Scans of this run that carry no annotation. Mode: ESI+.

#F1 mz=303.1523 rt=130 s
- 117.060 | 14
- 122.036 | 21
- 130.068 | 10
- 137.060 | 100
- 137.102 | 7
- 138.063 | 14
- 142.082 | 7
- 143.118 | 18
- 147.049 | 7
- 153.068 | 7
- 154.077 | 13
- 155.105 | 7
- 169.070 | 8
- 170.094 | 7
- 171.111 | 11
- 236.098 | 7
- 242.133 | 9
- 268.085 | 7
- 269.078 | 7
- 273.112 | 15
- 286.291 | 7
- 301.171 | 8

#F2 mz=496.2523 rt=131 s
- 110.030 | 10
- 112.083 | 12
- 120.078 | 10
- 127.044 | 10
- 136.080 | 10
- 153.055 | 15
- 154.059 | 12
- 155.038 | 16
- 160.057 | 10
- 170.054 | 29
- 183.064 | 11
- 185.081 | 100
- 186.084 | 16
- 263.096 | 10
- 317.134 | 10
- 389.717 | 11
- 399.690 | 10
- 422.889 | 10
- 460.234 | 13
- 479.898 | 11
- 481.467 | 10
- 490.249 | 11

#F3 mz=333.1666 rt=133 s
- 105.033 | 31
- 118.063 | 18
- 122.037 | 21
- 123.041 | 17
- 135.047 | 11
- 136.075 | 12
- 137.060 | 81
- 143.075 | 11
- 144.081 | 10
- 146.062 | 15
- 149.060 | 100
- 150.067 | 14
- 159.090 | 11
- 167.071 | 85
- 168.073 | 30
- 173.058 | 12
- 188.070 | 71
- 189.076 | 30
- 205.096 | 25
- 206.094 | 12
- 212.039 | 11
- 303.122 | 24

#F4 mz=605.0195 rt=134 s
- 143.118 | 23
- 147.078 | 24
- 182.080 | 37
- 184.071 | 23
- 202.084 | 23
- 227.114 | 24
- 228.134 | 26
- 244.139 | 23
- 340.196 | 28
- 349.176 | 27
- 356.133 | 23
- 365.136 | 100
- 365.661 | 23
- 408.710 | 27
- 416.141 | 23
- 428.188 | 23
- 495.224 | 25
- 512.241 | 29
- 523.247 | 32
- 559.254 | 32
- 598.952 | 30
- 599.285 | 26

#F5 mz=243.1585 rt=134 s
- 103.053 | 4
- 123.073 | 3
- 129.067 | 14
- 129.104 | 3
- 130.066 | 3
- 132.101 | 38
- 133.107 | 5
- 151.071 | 3
- 152.111 | 3
- 159.966 | 3
- 165.093 | 3
- 169.130 | 10
- 181.124 | 4
- 182.159 | 3
- 188.112 | 3
- 197.129 | 100
- 198.131 | 11
- 199.130 | 3
- 199.813 | 3
- 206.089 | 4
- 223.002 | 3
- 241.138 | 3

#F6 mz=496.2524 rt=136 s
- 125.060 | 23
- 133.050 | 11
- 152.048 | 7
- 153.055 | 22
- 154.063 | 25
- 170.060 | 7
- 178.057 | 7
- 185.081 | 100
- 186.084 | 21
- 194.058 | 13
- 197.081 | 12
- 209.082 | 19
- 227.091 | 27
- 263.093 | 6
- 281.102 | 17
- 282.099 | 11
- 299.113 | 8
- 311.108 | 9
- 317.123 | 19
- 329.131 | 7
- 347.136 | 8
- 385.782 | 6

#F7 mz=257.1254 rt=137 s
- 98.971 | 25
- 105.068 | 30
- 121.067 | 28
- 122.035 | 67
- 125.061 | 25
- 131.091 | 35
- 133.066 | 89
- 137.060 | 100
- 138.065 | 31
- 152.062 | 33
- 165.090 | 75
- 169.087 | 28
- 186.046 | 26
- 196.112 | 33
- 209.148 | 29
- 213.103 | 28
- 221.079 | 26
- 221.115 | 25
- 222.154 | 26
- 237.225 | 35
- 238.156 | 25
- 255.123 | 28

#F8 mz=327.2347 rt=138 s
- 89.058 | 2
- 129.104 | 3
- 131.068 | 2
- 133.086 | 100
- 134.090 | 5
- 151.098 | 2
- 177.112 | 32
- 178.115 | 2
- 179.112 | 1
- 195.125 | 3
- 221.139 | 6
- 239.149 | 8
- 240.152 | 2
- 283.174 | 5
- 284.178 | 2
- 285.279 | 4
- 289.041 | 2
- 307.122 | 2
- 308.135 | 1
- 309.192 | 2
- 325.168 | 2
- 325.200 | 1

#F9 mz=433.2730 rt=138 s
- 111.054 | 6
- 112.040 | 6
- 127.037 | 7
- 130.053 | 6
- 139.049 | 5
- 159.111 | 6
- 175.075 | 6
- 185.055 | 6
- 203.066 | 21
- 204.069 | 7
- 231.170 | 50
- 232.177 | 10
- 256.129 | 18
- 257.128 | 7
- 274.137 | 17
- 284.125 | 100
- 285.126 | 14
- 286.125 | 8
- 298.179 | 6
- 302.134 | 42
- 303.141 | 14
- 318.197 | 10

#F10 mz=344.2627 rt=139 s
- 105.033 | 24
- 106.037 | 7
- 110.070 | 4
- 123.047 | 4
- 133.084 | 18
- 137.023 | 4
- 151.076 | 4
- 163.075 | 100
- 164.080 | 21
- 177.110 | 16
- 178.116 | 4
- 185.076 | 6
- 221.139 | 4
- 239.153 | 4
- 244.136 | 4
- 257.099 | 4
- 285.001 | 4
- 297.198 | 4
- 298.196 | 4
- 309.182 | 4
- 327.201 | 30
- 338.199 | 4

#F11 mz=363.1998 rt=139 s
- 74.973 | 27
- 104.043 | 29
- 105.034 | 32
- 106.035 | 100
- 120.079 | 26
- 129.101 | 51
- 130.064 | 28
- 136.077 | 28
- 143.116 | 27
- 153.988 | 27
- 156.089 | 27
- 163.077 | 99
- 164.078 | 46
- 187.075 | 27
- 204.133 | 27
- 230.123 | 27
- 249.043 | 36
- 305.156 | 28
- 309.179 | 31
- 344.711 | 31
- 351.814 | 33
- 354.167 | 34

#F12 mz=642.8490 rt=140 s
- 110.071 | 94
- 117.065 | 84
- 139.048 | 76
- 145.061 | 65
- 159.091 | 86
- 184.070 | 56
- 202.081 | 100
- 279.133 | 62
- 299.139 | 65
- 313.131 | 56
- 336.157 | 83
- 342.155 | 62
- 346.136 | 56
- 365.135 | 95
- 366.130 | 94
- 410.148 | 59
- 459.193 | 64
- 475.230 | 78
- 495.120 | 60
- 513.605 | 56
- 579.294 | 57
- 580.293 | 56

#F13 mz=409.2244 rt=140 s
- 110.067 | 70
- 120.078 | 73
- 121.085 | 73
- 133.065 | 79
- 135.070 | 73
- 149.983 | 76
- 153.099 | 73
- 171.076 | 73
- 177.062 | 73
- 182.081 | 73
- 186.132 | 70
- 213.091 | 70
- 226.089 | 76
- 229.046 | 91
- 241.138 | 88
- 261.147 | 100
- 275.074 | 70
- 306.705 | 85
- 356.859 | 91
- 367.201 | 76
- 369.208 | 76
- 391.230 | 88

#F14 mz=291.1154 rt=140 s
- 119.049 | 10
- 123.042 | 52
- 129.127 | 20
- 139.039 | 100
- 140.045 | 14
- 141.090 | 9
- 143.112 | 10
- 147.017 | 11
- 147.043 | 33
- 153.069 | 11
- 163.035 | 9
- 165.057 | 26
- 177.064 | 9
- 183.144 | 9
- 201.090 | 9
- 207.064 | 18
- 227.079 | 11
- 233.114 | 9
- 245.184 | 15
- 271.068 | 11
- 286.156 | 11
- 289.171 | 13

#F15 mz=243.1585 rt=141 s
- 95.048 | 3
- 114.085 | 2
- 129.067 | 7
- 132.102 | 70
- 133.107 | 5
- 141.066 | 14
- 153.091 | 5
- 156.092 | 3
- 157.057 | 3
- 166.091 | 2
- 168.041 | 2
- 183.104 | 2
- 185.019 | 2
- 185.111 | 4
- 197.129 | 100
- 198.132 | 16
- 199.132 | 4
- 207.138 | 4
- 211.133 | 5
- 225.124 | 7
- 241.140 | 21
- 241.189 | 2

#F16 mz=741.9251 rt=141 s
- 202.082 | 40
- 213.091 | 55
- 241.090 | 71
- 297.159 | 65
- 303.140 | 39
- 325.127 | 49
- 343.143 | 56
- 355.174 | 39
- 365.139 | 51
- 381.192 | 44
- 382.147 | 100
- 400.123 | 48
- 411.197 | 44
- 416.209 | 41
- 428.224 | 39
- 485.253 | 50
- 495.223 | 49
- 496.239 | 49
- 499.203 | 46
- 512.249 | 45
- 585.260 | 39
- 733.367 | 39

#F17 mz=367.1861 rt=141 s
- 93.048 | 3
- 95.059 | 3
- 95.084 | 3
- 121.040 | 5
- 122.043 | 4
- 128.065 | 3
- 139.050 | 8
- 164.149 | 3
- 209.105 | 3
- 233.071 | 3
- 243.102 | 4
- 243.149 | 3
- 256.153 | 3
- 267.070 | 3
- 277.181 | 3
- 305.149 | 4
- 323.160 | 4
- 341.850 | 3
- 349.139 | 6
- 350.145 | 4
- 358.227 | 3
- 365.136 | 100

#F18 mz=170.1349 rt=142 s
- 94.069 | 6
- 107.074 | 4
- 110.061 | 3
- 113.966 | 3
- 115.056 | 3
- 118.065 | 4
- 120.061 | 3
- 123.077 | 3
- 124.052 | 3
- 124.083 | 3
- 124.112 | 12
- 126.044 | 3
- 127.077 | 3
- 128.105 | 5
- 134.096 | 9
- 135.109 | 4
- 151.036 | 4
- 152.108 | 100
- 152.985 | 3
- 153.111 | 21
- 160.074 | 4
- 168.058 | 4

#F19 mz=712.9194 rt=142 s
- 129.104 | 54
- 270.110 | 54
- 286.142 | 71
- 289.074 | 58
- 295.340 | 54
- 365.138 | 69
- 366.139 | 54
- 378.162 | 65
- 467.664 | 62
- 474.884 | 54
- 500.944 | 69
- 523.024 | 54
- 528.228 | 100
- 532.584 | 56
- 556.312 | 56
- 571.694 | 56
- 602.879 | 56
- 637.525 | 54
- 657.135 | 65
- 709.419 | 81
- 710.115 | 65
- 711.346 | 67

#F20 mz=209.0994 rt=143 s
- 95.088 | 50
- 99.044 | 52
- 105.034 | 100
- 123.083 | 72
- 124.032 | 48
- 127.953 | 65
- 131.084 | 48
- 133.100 | 50
- 134.072 | 50
- 134.848 | 48
- 135.077 | 54
- 137.064 | 52
- 149.060 | 80
- 149.094 | 59
- 154.057 | 63
- 169.118 | 56
- 173.029 | 54
- 190.130 | 56
- 191.054 | 76
- 196.070 | 54
- 207.100 | 96
- 207.134 | 100

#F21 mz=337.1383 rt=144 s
- 97.084 | 64
- 117.073 | 59
- 129.101 | 64
- 146.062 | 72
- 155.073 | 54
- 181.055 | 62
- 202.104 | 56
- 209.085 | 64
- 223.115 | 62
- 230.061 | 54
- 259.124 | 59
- 266.155 | 54
- 270.143 | 54
- 272.127 | 59
- 276.180 | 67
- 277.155 | 54
- 278.172 | 64
- 285.192 | 56
- 297.695 | 62
- 314.135 | 67
- 335.157 | 100
- 335.229 | 59

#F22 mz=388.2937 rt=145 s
- 131.069 | 1
- 133.086 | 36
- 134.091 | 2
- 177.112 | 27
- 178.115 | 3
- 207.135 | 2
- 221.138 | 7
- 222.144 | 2
- 239.147 | 2
- 265.165 | 4
- 283.176 | 6
- 309.191 | 1
- 327.203 | 5
- 328.205 | 2
- 353.215 | 2
- 371.228 | 100
- 372.231 | 18
- 373.233 | 4
- 374.235 | 1

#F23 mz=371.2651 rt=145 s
- 89.058 | 4
- 131.071 | 4
- 133.086 | 100
- 134.088 | 13
- 177.112 | 50
- 178.115 | 4
- 179.117 | 3
- 186.130 | 3
- 195.091 | 3
- 207.086 | 3
- 221.138 | 11
- 239.149 | 5
- 241.082 | 4
- 245.078 | 3
- 265.164 | 4
- 283.176 | 9
- 326.168 | 3
- 327.199 | 15
- 328.205 | 6
- 331.125 | 3
- 336.147 | 3
- 369.123 | 3

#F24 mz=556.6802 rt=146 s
- 110.075 | 50
- 129.102 | 100
- 176.092 | 42
- 181.086 | 45
- 186.124 | 96
- 189.087 | 86
- 199.070 | 45
- 217.078 | 55
- 231.090 | 41
- 253.096 | 91
- 315.201 | 49
- 347.147 | 76
- 352.159 | 76
- 389.662 | 42
- 459.249 | 45
- 487.681 | 41
- 490.935 | 43
- 495.766 | 53
- 542.573 | 47
- 550.957 | 61
- 551.297 | 76
- 554.746 | 53

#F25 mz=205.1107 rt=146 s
- 105.033 | 31
- 119.002 | 35
- 119.085 | 31
- 119.950 | 32
- 125.095 | 63
- 126.046 | 35
- 131.084 | 40
- 133.063 | 32
- 139.050 | 63
- 143.109 | 34
- 145.015 | 34
- 148.061 | 32
- 149.095 | 100
- 151.111 | 31
- 154.094 | 31
- 163.939 | 26
- 164.978 | 32
- 165.093 | 42
- 183.076 | 61
- 188.066 | 44
- 189.047 | 40
- 203.110 | 27

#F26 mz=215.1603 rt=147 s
- 105.039 | 18
- 107.086 | 17
- 112.075 | 20
- 113.057 | 20
- 116.056 | 21
- 128.112 | 16
- 129.034 | 17
- 133.924 | 16
- 137.095 | 16
- 149.944 | 19
- 153.042 | 22
- 154.125 | 66
- 155.106 | 100
- 156.104 | 17
- 162.109 | 16
- 171.120 | 16
- 177.096 | 20
- 178.015 | 20
- 181.084 | 18
- 195.088 | 22
- 195.141 | 22
- 197.121 | 19

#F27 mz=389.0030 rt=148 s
- 110.071 | 22
- 129.102 | 25
- 132.103 | 12
- 141.101 | 24
- 159.113 | 14
- 161.135 | 15
- 186.126 | 13
- 207.137 | 10
- 225.100 | 12
- 253.092 | 23
- 270.144 | 25
- 276.156 | 12
- 280.125 | 12
- 281.135 | 11
- 298.137 | 13
- 306.152 | 11
- 371.228 | 18
- 384.461 | 100
- 384.711 | 100
- 384.961 | 43
- 385.209 | 14
- 387.235 | 10

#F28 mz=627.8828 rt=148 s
- 110.069 | 26
- 129.099 | 27
- 221.078 | 33
- 253.095 | 43
- 265.145 | 40
- 274.118 | 22
- 283.151 | 100
- 284.152 | 49
- 285.154 | 34
- 337.191 | 28
- 352.159 | 26
- 365.135 | 71
- 366.142 | 37
- 367.156 | 50
- 411.707 | 33
- 447.245 | 23
- 451.223 | 24
- 467.189 | 32
- 468.206 | 22
- 480.212 | 27
- 595.282 | 26
- 600.821 | 22

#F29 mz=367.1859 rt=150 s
- 115.049 | 3
- 121.039 | 5
- 128.061 | 3
- 129.070 | 3
- 137.027 | 3
- 141.064 | 3
- 159.079 | 3
- 162.143 | 3
- 166.091 | 3
- 167.020 | 3
- 193.066 | 4
- 201.088 | 3
- 225.121 | 3
- 225.160 | 3
- 243.101 | 4
- 251.150 | 3
- 263.166 | 3
- 305.136 | 4
- 324.175 | 4
- 349.140 | 10
- 350.139 | 4
- 365.136 | 100

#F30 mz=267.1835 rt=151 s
- 95.084 | 39
- 96.052 | 38
- 110.032 | 48
- 115.038 | 39
- 121.106 | 50
- 123.080 | 39
- 124.049 | 43
- 125.034 | 52
- 129.104 | 80
- 159.077 | 39
- 181.995 | 45
- 193.047 | 39
- 193.094 | 43
- 209.116 | 93
- 211.070 | 43
- 219.035 | 43
- 237.190 | 41
- 248.090 | 41
- 248.132 | 48
- 250.124 | 50
- 253.098 | 41
- 265.139 | 100

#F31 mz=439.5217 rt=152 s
- 105.032 | 9
- 110.070 | 4
- 191.968 | 4
- 193.065 | 7
- 207.069 | 4
- 214.120 | 4
- 243.127 | 4
- 259.060 | 5
- 267.154 | 5
- 344.203 | 5
- 345.070 | 5
- 409.214 | 5
- 415.236 | 4
- 416.339 | 5
- 424.504 | 4
- 430.968 | 5
- 434.981 | 4
- 435.471 | 5
- 436.297 | 4
- 437.237 | 100
- 437.656 | 4
- 437.760 | 5

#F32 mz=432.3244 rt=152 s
- 131.073 | 1
- 133.086 | 37
- 134.091 | 2
- 175.099 | 1
- 177.112 | 19
- 178.116 | 3
- 187.076 | 1
- 195.122 | 1
- 221.138 | 11
- 222.145 | 1
- 223.151 | 1
- 265.164 | 5
- 283.173 | 2
- 309.189 | 4
- 327.201 | 5
- 328.206 | 1
- 353.216 | 2
- 371.228 | 6
- 397.240 | 1
- 415.254 | 100
- 416.257 | 26
- 417.258 | 3

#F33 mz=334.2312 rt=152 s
- 102.055 | 9
- 105.035 | 18
- 129.069 | 6
- 147.077 | 20
- 149.059 | 70
- 150.061 | 12
- 152.101 | 6
- 160.132 | 100
- 173.125 | 7
- 175.072 | 28
- 201.123 | 7
- 215.130 | 14
- 229.155 | 10
- 235.158 | 6
- 242.145 | 6
- 247.165 | 47
- 251.125 | 6
- 257.143 | 9
- 270.147 | 6
- 300.131 | 6
- 316.187 | 12
- 332.203 | 7

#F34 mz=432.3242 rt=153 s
- 116.069 | 2
- 131.071 | 1
- 133.087 | 29
- 134.091 | 3
- 175.098 | 2
- 177.112 | 23
- 178.116 | 2
- 221.140 | 10
- 239.151 | 2
- 245.181 | 1
- 265.164 | 5
- 283.177 | 4
- 309.192 | 4
- 310.202 | 1
- 327.202 | 5
- 328.196 | 2
- 371.228 | 6
- 372.229 | 1
- 397.242 | 2
- 415.255 | 100
- 416.257 | 23
- 417.262 | 5

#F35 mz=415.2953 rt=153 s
- 117.093 | 5
- 133.086 | 100
- 134.090 | 12
- 149.059 | 5
- 172.136 | 8
- 177.113 | 42
- 178.112 | 5
- 184.071 | 5
- 187.110 | 5
- 220.117 | 5
- 221.137 | 16
- 237.058 | 6
- 239.150 | 7
- 255.123 | 10
- 261.109 | 5
- 265.163 | 9
- 283.177 | 11
- 295.183 | 5
- 315.126 | 5
- 327.193 | 8
- 371.223 | 15
- 375.180 | 6

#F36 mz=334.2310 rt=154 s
- 105.033 | 34
- 106.034 | 13
- 123.044 | 9
- 133.058 | 8
- 143.031 | 9
- 149.060 | 100
- 150.065 | 20
- 157.065 | 9
- 158.122 | 11
- 160.131 | 14
- 168.091 | 8
- 169.122 | 8
- 175.078 | 9
- 193.083 | 10
- 196.017 | 9
- 201.137 | 8
- 205.077 | 8
- 209.048 | 9
- 261.093 | 9
- 262.093 | 9
- 285.118 | 10
- 317.881 | 11

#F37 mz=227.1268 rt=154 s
- 105.036 | 33
- 105.073 | 35
- 119.082 | 36
- 120.080 | 33
- 123.079 | 35
- 137.091 | 50
- 143.022 | 39
- 150.058 | 36
- 153.094 | 36
- 158.111 | 39
- 180.106 | 35
- 181.084 | 61
- 189.041 | 37
- 195.122 | 35
- 207.054 | 44
- 207.143 | 68
- 208.072 | 36
- 209.121 | 42
- 209.158 | 67
- 211.097 | 61
- 219.036 | 35
- 225.109 | 100

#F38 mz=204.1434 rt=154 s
- 86.096 | 4
- 111.041 | 4
- 115.073 | 5
- 127.953 | 4
- 131.082 | 4
- 133.106 | 5
- 134.113 | 5
- 139.055 | 5
- 139.078 | 5
- 143.107 | 11
- 144.105 | 4
- 152.109 | 5
- 156.030 | 5
- 158.117 | 100
- 159.121 | 24
- 160.122 | 5
- 161.094 | 4
- 163.072 | 3
- 180.112 | 5
- 186.109 | 12
- 202.095 | 4
- 202.179 | 4

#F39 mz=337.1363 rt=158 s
- 95.084 | 22
- 135.045 | 23
- 139.043 | 22
- 163.147 | 24
- 166.089 | 22
- 193.097 | 26
- 198.937 | 23
- 199.096 | 22
- 217.109 | 100
- 235.085 | 28
- 243.074 | 26
- 248.112 | 26
- 252.115 | 31
- 261.136 | 23
- 271.061 | 26
- 281.094 | 27
- 289.046 | 23
- 301.153 | 41
- 303.670 | 33
- 320.243 | 26
- 331.157 | 25
- 335.098 | 26

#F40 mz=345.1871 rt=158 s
- 105.033 | 44
- 106.035 | 9
- 139.040 | 8
- 157.087 | 6
- 163.076 | 100
- 164.077 | 18
- 181.054 | 6
- 185.165 | 25
- 199.181 | 6
- 211.069 | 9
- 213.159 | 13
- 215.163 | 6
- 216.094 | 6
- 223.079 | 7
- 225.017 | 6
- 228.066 | 6
- 230.112 | 6
- 235.106 | 6
- 245.186 | 8
- 293.192 | 6
- 324.107 | 7
- 325.121 | 7

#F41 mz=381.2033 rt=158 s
- 93.046 | 30
- 105.033 | 16
- 119.082 | 27
- 121.040 | 100
- 122.039 | 30
- 132.085 | 18
- 139.052 | 29
- 141.110 | 18
- 186.043 | 22
- 208.100 | 16
- 239.120 | 16
- 239.154 | 19
- 262.135 | 18
- 278.092 | 22
- 279.107 | 18
- 294.117 | 19
- 319.166 | 28
- 337.170 | 18
- 345.140 | 24
- 361.140 | 24
- 363.153 | 64
- 364.190 | 17

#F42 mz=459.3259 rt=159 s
- 131.071 | 10
- 133.086 | 100
- 134.088 | 7
- 175.097 | 6
- 177.111 | 76
- 179.125 | 4
- 221.137 | 27
- 222.144 | 5
- 223.157 | 3
- 239.148 | 5
- 249.119 | 3
- 265.165 | 8
- 266.174 | 3
- 267.180 | 3
- 283.175 | 5
- 284.177 | 4
- 309.185 | 8
- 327.201 | 6
- 328.219 | 3
- 353.214 | 7
- 371.223 | 9
- 415.250 | 7

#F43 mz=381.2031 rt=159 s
- 93.046 | 32
- 115.082 | 35
- 121.040 | 65
- 139.050 | 69
- 160.064 | 32
- 160.953 | 32
- 166.083 | 32
- 177.101 | 35
- 181.041 | 32
- 191.085 | 33
- 209.108 | 44
- 250.086 | 57
- 279.154 | 33
- 282.078 | 35
- 300.149 | 35
- 316.108 | 33
- 319.149 | 33
- 337.183 | 42
- 361.132 | 53
- 363.155 | 100
- 369.183 | 42
- 379.151 | 85

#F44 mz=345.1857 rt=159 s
- 105.034 | 65
- 132.108 | 7
- 151.036 | 7
- 163.075 | 100
- 164.078 | 13
- 181.056 | 9
- 185.168 | 10
- 186.172 | 15
- 187.146 | 8
- 211.077 | 8
- 213.157 | 17
- 215.139 | 28
- 225.091 | 12
- 227.176 | 9
- 228.183 | 9
- 233.150 | 7
- 273.082 | 8
- 291.103 | 8
- 309.110 | 8
- 311.133 | 6
- 322.103 | 6
- 328.228 | 8

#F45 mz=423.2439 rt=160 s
- 105.020 | 20
- 116.071 | 21
- 132.106 | 21
- 159.079 | 23
- 172.055 | 21
- 189.098 | 26
- 200.077 | 22
- 205.082 | 21
- 207.098 | 21
- 210.078 | 21
- 219.168 | 21
- 232.074 | 27
- 247.068 | 21
- 249.112 | 100
- 260.108 | 21
- 261.035 | 21
- 279.134 | 22
- 330.105 | 26
- 367.190 | 28
- 380.870 | 22
- 405.184 | 23
- 405.294 | 21

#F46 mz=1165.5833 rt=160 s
- 219.103 | 7
- 221.118 | 3
- 233.117 | 2
- 237.109 | 4
- 249.066 | 2
- 249.113 | 100
- 250.114 | 21
- 251.128 | 9
- 252.122 | 3
- 267.122 | 70
- 268.126 | 19
- 269.128 | 5
- 411.158 | 3
- 421.188 | 8
- 422.187 | 4
- 429.175 | 4
- 583.240 | 3
- 606.231 | 3
- 621.180 | 2
- 702.020 | 2
- 841.365 | 2
- 842.371 | 3

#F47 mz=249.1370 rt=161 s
- 115.054 | 100
- 116.059 | 26
- 117.071 | 43
- 128.065 | 57
- 129.067 | 81
- 131.085 | 32
- 144.055 | 83
- 159.081 | 76
- 171.080 | 51
- 187.074 | 51
- 188.082 | 29
- 189.091 | 76
- 190.061 | 26
- 191.066 | 27
- 199.077 | 44
- 206.088 | 28
- 215.122 | 29
- 216.080 | 38
- 218.093 | 41
- 221.120 | 41
- 231.100 | 73
- 233.117 | 26

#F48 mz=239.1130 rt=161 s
- 97.064 | 27
- 103.054 | 30
- 105.035 | 20
- 115.055 | 20
- 133.067 | 20
- 141.070 | 25
- 145.064 | 29
- 159.077 | 38
- 163.076 | 50
- 168.114 | 20
- 184.050 | 20
- 189.089 | 42
- 195.136 | 20
- 195.188 | 20
- 201.076 | 20
- 201.095 | 30
- 209.117 | 20
- 210.035 | 21
- 219.102 | 100
- 220.106 | 46
- 223.110 | 24
- 237.110 | 30

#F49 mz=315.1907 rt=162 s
- 103.051 | 15
- 105.034 | 39
- 106.035 | 9
- 120.082 | 64
- 121.085 | 22
- 149.060 | 100
- 150.064 | 11
- 151.038 | 11
- 166.087 | 10
- 197.117 | 7
- 211.077 | 15
- 220.179 | 7
- 237.096 | 11
- 244.135 | 10
- 250.124 | 10
- 251.169 | 10
- 277.111 | 10
- 279.139 | 38
- 280.135 | 16
- 297.153 | 10
- 300.124 | 9
- 300.170 | 8

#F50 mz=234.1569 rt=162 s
- 89.024 | 4
- 111.046 | 11
- 121.941 | 5
- 145.097 | 7
- 154.939 | 6
- 155.072 | 22
- 156.075 | 6
- 163.081 | 4
- 173.081 | 33
- 174.080 | 6
- 187.078 | 4
- 188.063 | 4
- 189.091 | 5
- 191.074 | 4
- 197.118 | 7
- 200.096 | 4
- 208.089 | 4
- 209.076 | 4
- 217.107 | 100
- 218.109 | 10
- 219.110 | 5
- 232.119 | 4

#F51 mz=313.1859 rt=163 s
- 93.067 | 6
- 105.035 | 20
- 109.099 | 5
- 120.080 | 59
- 135.116 | 7
- 139.111 | 6
- 141.116 | 6
- 145.054 | 6
- 149.060 | 100
- 151.037 | 16
- 163.112 | 5
- 202.059 | 6
- 207.149 | 6
- 211.075 | 5
- 217.054 | 6
- 236.122 | 6
- 251.125 | 8
- 259.127 | 8
- 275.192 | 6
- 279.094 | 6
- 295.077 | 7
- 297.198 | 6

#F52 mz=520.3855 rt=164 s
- 131.070 | 2
- 133.086 | 29
- 175.096 | 4
- 177.112 | 19
- 178.116 | 1
- 221.139 | 12
- 222.138 | 2
- 265.165 | 6
- 283.174 | 2
- 309.191 | 6
- 310.197 | 1
- 327.199 | 1
- 353.218 | 3
- 371.226 | 2
- 397.240 | 1
- 415.252 | 4
- 459.279 | 5
- 460.280 | 1
- 485.294 | 2
- 503.306 | 100
- 504.309 | 28
- 505.313 | 5

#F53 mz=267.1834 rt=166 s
- 91.054 | 22
- 93.069 | 22
- 95.084 | 20
- 117.000 | 20
- 119.048 | 22
- 121.031 | 22
- 129.055 | 22
- 139.076 | 22
- 141.092 | 22
- 145.102 | 27
- 149.025 | 32
- 153.125 | 22
- 158.068 | 22
- 169.091 | 22
- 175.039 | 47
- 207.064 | 82
- 208.066 | 25
- 209.070 | 22
- 231.136 | 23
- 249.107 | 28
- 265.104 | 78
- 265.140 | 100

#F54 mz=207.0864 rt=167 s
- 91.053 | 7
- 105.034 | 15
- 107.052 | 5
- 118.046 | 6
- 119.049 | 44
- 121.102 | 7
- 125.059 | 5
- 131.086 | 12
- 147.044 | 58
- 148.045 | 13
- 149.060 | 8
- 149.095 | 35
- 156.047 | 5
- 157.034 | 6
- 161.093 | 6
- 163.119 | 5
- 175.039 | 100
- 176.042 | 11
- 179.066 | 12
- 179.179 | 5
- 191.102 | 7
- 192.042 | 26

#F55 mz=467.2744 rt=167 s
- 104.959 | 70
- 177.048 | 82
- 191.080 | 91
- 201.130 | 70
- 209.051 | 76
- 211.070 | 73
- 223.064 | 73
- 223.145 | 70
- 251.123 | 73
- 258.075 | 79
- 306.107 | 76
- 327.215 | 94
- 346.142 | 76
- 351.199 | 70
- 405.118 | 70
- 422.183 | 70
- 431.753 | 79
- 433.160 | 97
- 437.410 | 100
- 451.166 | 97
- 453.178 | 70
- 459.675 | 73

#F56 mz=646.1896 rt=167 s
- 129.103 | 77
- 181.050 | 63
- 185.022 | 31
- 187.113 | 39
- 201.122 | 32
- 215.139 | 44
- 225.079 | 28
- 253.079 | 38
- 271.098 | 29
- 307.149 | 66
- 332.151 | 39
- 335.218 | 40
- 335.710 | 29
- 337.103 | 100
- 365.140 | 83
- 426.921 | 31
- 537.675 | 33
- 554.320 | 28
- 597.210 | 41
- 627.415 | 33
- 643.351 | 33
- 644.354 | 33

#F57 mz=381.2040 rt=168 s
- 121.039 | 34
- 133.086 | 13
- 139.057 | 14
- 141.088 | 13
- 159.082 | 15
- 176.781 | 16
- 177.090 | 20
- 181.046 | 13
- 181.116 | 13
- 204.093 | 16
- 272.116 | 16
- 276.979 | 14
- 283.074 | 14
- 334.734 | 14
- 337.178 | 17
- 360.137 | 14
- 362.181 | 16
- 363.153 | 100
- 364.158 | 40
- 364.710 | 15
- 376.880 | 14
- 379.174 | 22

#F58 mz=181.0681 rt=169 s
- 97.072 | 22
- 103.031 | 24
- 108.021 | 24
- 109.024 | 17
- 110.040 | 20
- 123.009 | 21
- 123.046 | 23
- 124.012 | 20
- 135.082 | 23
- 138.031 | 22
- 139.106 | 22
- 150.024 | 20
- 153.052 | 100
- 154.064 | 22
- 155.062 | 19
- 155.110 | 21
- 160.074 | 21
- 162.060 | 24
- 165.022 | 22
- 171.065 | 56
- 179.107 | 22

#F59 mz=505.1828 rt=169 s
- 133.086 | 43
- 148.068 | 48
- 172.068 | 45
- 181.053 | 100
- 183.042 | 50
- 185.127 | 43
- 209.082 | 59
- 243.127 | 63
- 243.152 | 80
- 249.080 | 59
- 267.161 | 70
- 286.160 | 46
- 307.147 | 61
- 315.200 | 75
- 371.211 | 45
- 417.147 | 54
- 432.137 | 48
- 435.765 | 48
- 454.934 | 45
- 491.923 | 46
- 502.124 | 73
- 503.159 | 45

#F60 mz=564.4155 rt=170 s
- 133.086 | 14
- 175.097 | 5
- 177.112 | 16
- 178.117 | 2
- 219.125 | 3
- 221.137 | 10
- 265.165 | 8
- 283.176 | 2
- 309.189 | 4
- 327.198 | 2
- 337.103 | 3
- 353.221 | 3
- 365.134 | 2
- 397.240 | 3
- 459.274 | 4
- 491.284 | 3
- 503.302 | 4
- 529.327 | 2
- 547.332 | 100
- 548.333 | 29
- 549.335 | 7
- 550.344 | 3

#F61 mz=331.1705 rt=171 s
- 105.033 | 31
- 112.047 | 10
- 122.097 | 10
- 128.067 | 10
- 149.030 | 10
- 149.060 | 100
- 150.059 | 34
- 159.122 | 10
- 170.068 | 10
- 202.076 | 12
- 209.115 | 21
- 209.157 | 10
- 217.022 | 10
- 218.074 | 10
- 223.088 | 10
- 255.100 | 10
- 260.072 | 10
- 265.100 | 10
- 277.126 | 23
- 296.091 | 10
- 306.166 | 10
- 311.091 | 11

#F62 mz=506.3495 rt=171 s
- 103.021 | 16
- 145.071 | 5
- 147.047 | 63
- 189.095 | 13
- 191.074 | 26
- 192.077 | 6
- 195.174 | 4
- 209.155 | 4
- 213.186 | 10
- 214.190 | 4
- 233.118 | 6
- 235.101 | 25
- 236.101 | 4
- 267.154 | 5
- 279.127 | 17
- 280.125 | 4
- 324.126 | 5
- 411.206 | 11
- 453.250 | 100
- 454.254 | 30
- 455.247 | 10
- 471.266 | 4

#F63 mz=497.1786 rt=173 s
- 110.035 | 4
- 120.078 | 5
- 123.159 | 3
- 124.052 | 3
- 136.082 | 4
- 138.030 | 6
- 140.045 | 4
- 153.055 | 9
- 167.073 | 5
- 181.050 | 100
- 182.053 | 12
- 199.059 | 17
- 207.090 | 3
- 325.089 | 12
- 326.099 | 3
- 337.105 | 13
- 338.109 | 5
- 343.103 | 19
- 344.113 | 6
- 347.104 | 5
- 437.016 | 4
- 495.185 | 5

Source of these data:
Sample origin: Homo sapiens
Mass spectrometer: maXis
Run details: material: skin swab
Study: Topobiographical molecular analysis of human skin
